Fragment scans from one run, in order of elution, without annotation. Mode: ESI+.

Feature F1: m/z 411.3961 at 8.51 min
m/z (Th), I
163.1485, 14
217.0175, 1000
231.2092, 12
287.2707, 13
411.3987, 198

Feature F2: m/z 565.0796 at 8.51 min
m/z (Th), I
195.0354, 246
217.0175, 118
268.9489, 32
310.9960, 38
329.0071, 114
353.0448, 18
371.0534, 1000
411.0420, 15
411.3994, 60
428.4254, 56
565.0780, 52

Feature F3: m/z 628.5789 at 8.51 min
m/z (Th), I
195.0360, 302
217.0169, 37
252.9544, 14
264.2688, 16
268.9503, 51
295.0052, 15
310.9974, 82
313.2729, 105
327.2899, 32
329.0066, 159
341.3027, 37
353.0447, 41
355.3221, 104
371.0542, 1000
411.0438, 13
428.4218, 39
565.0808, 71
593.5509, 229

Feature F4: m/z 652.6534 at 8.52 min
m/z (Th), I
195.0357, 157
268.9485, 50
284.2936, 71
310.9958, 67
313.2710, 294
327.2869, 88
329.0065, 184
341.3081, 89
355.3208, 267
368.3872, 41
371.0548, 1000
411.3965, 43
565.0884, 68
593.5478, 696
628.5398, 186
628.5916, 183
634.6475, 641
652.6556, 874

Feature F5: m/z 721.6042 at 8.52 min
m/z (Th), I
59.0644, 104
184.0743, 21
371.0504, 23
383.3108, 25
405.2934, 18
593.5515, 36
597.4881, 39
628.5661, 28
628.6053, 20
634.6523, 91
652.6529, 97
669.4896, 19
670.6016, 22
671.5624, 819
671.6104, 719
685.4418, 18
685.5361, 1000
685.6198, 24

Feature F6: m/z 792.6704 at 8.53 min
m/z (Th), I
184.0723, 146
491.3731, 177
493.3820, 166
495.4004, 90
519.4029, 73
580.5449, 74
603.5378, 193
634.6509, 111
651.5299, 1000
652.6587, 70
669.4932, 55
671.5568, 969
671.6085, 879
685.5367, 861
721.4709, 72
721.5079, 593
721.5831, 802
792.6676, 616

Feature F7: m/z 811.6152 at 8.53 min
m/z (Th), I
184.0735, 102
197.0808, 16
491.3722, 23
495.4054, 17
603.5314, 15
617.1806, 15
651.5334, 169
671.5617, 54
671.6154, 58
685.5359, 69
721.4989, 31
721.5902, 56
779.5966, 72
792.5573, 194
792.6127, 23
792.6685, 81
793.6105, 154
811.6118, 1000

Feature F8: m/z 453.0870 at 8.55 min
m/z (Th), I
156.9582, 17
217.0167, 403
259.0417, 10
259.0648, 1000
453.0924, 209

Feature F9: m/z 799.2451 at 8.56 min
m/z (Th), I
59.0636, 40
217.0175, 134
239.0949, 18
281.0509, 50
299.0621, 131
341.0178, 30
355.0698, 48
359.0280, 65
411.0458, 245
415.0381, 60
429.0883, 88
503.1072, 132
587.0494, 60
605.0710, 87
758.2202, 1000
758.5692, 71
781.0767, 33
799.2450, 403

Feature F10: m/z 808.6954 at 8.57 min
m/z (Th), I
184.0729, 121
217.0180, 29
252.2683, 11
264.2681, 135
411.0456, 58
587.0518, 27
605.0721, 28
625.5137, 31
628.6349, 78
630.6538, 22
646.6498, 35
749.5070, 47
758.2209, 117
758.5699, 11
781.0825, 11
799.2452, 119
806.0281, 11
808.6995, 1000

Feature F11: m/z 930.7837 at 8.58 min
m/z (Th), I
491.3711, 16
493.3907, 11
601.5155, 70
613.4811, 65
615.4958, 46
654.6274, 11
771.6132, 38
795.6467, 10
808.5784, 12
808.6982, 14
848.5825, 15
848.6909, 1000
877.7234, 33
895.7366, 109
930.7704, 544

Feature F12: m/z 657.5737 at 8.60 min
m/z (Th), I
313.2522, 31
313.2713, 33
327.2872, 46
339.2889, 161
341.3047, 35
353.3049, 42
355.3196, 179
367.3200, 26
381.3361, 32
387.2859, 20
439.3833, 24
440.3828, 27
619.5665, 548
636.6273, 25
637.5755, 31
639.5721, 22
654.6229, 556
657.5782, 1000

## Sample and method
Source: Rattus norvegicus
Preparation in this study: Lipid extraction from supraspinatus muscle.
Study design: Rats received bilateral rotator cuff tears of the supraspinatus muscle. Muscle lipidomes were profiled at 0, 10, 30 and 60 days after surgery to follow changes over time.
Setting: right shoulder
Material: supraspinatus muscle
Time: 0 days after surgery
Health: rotator cuff tear
Dataset: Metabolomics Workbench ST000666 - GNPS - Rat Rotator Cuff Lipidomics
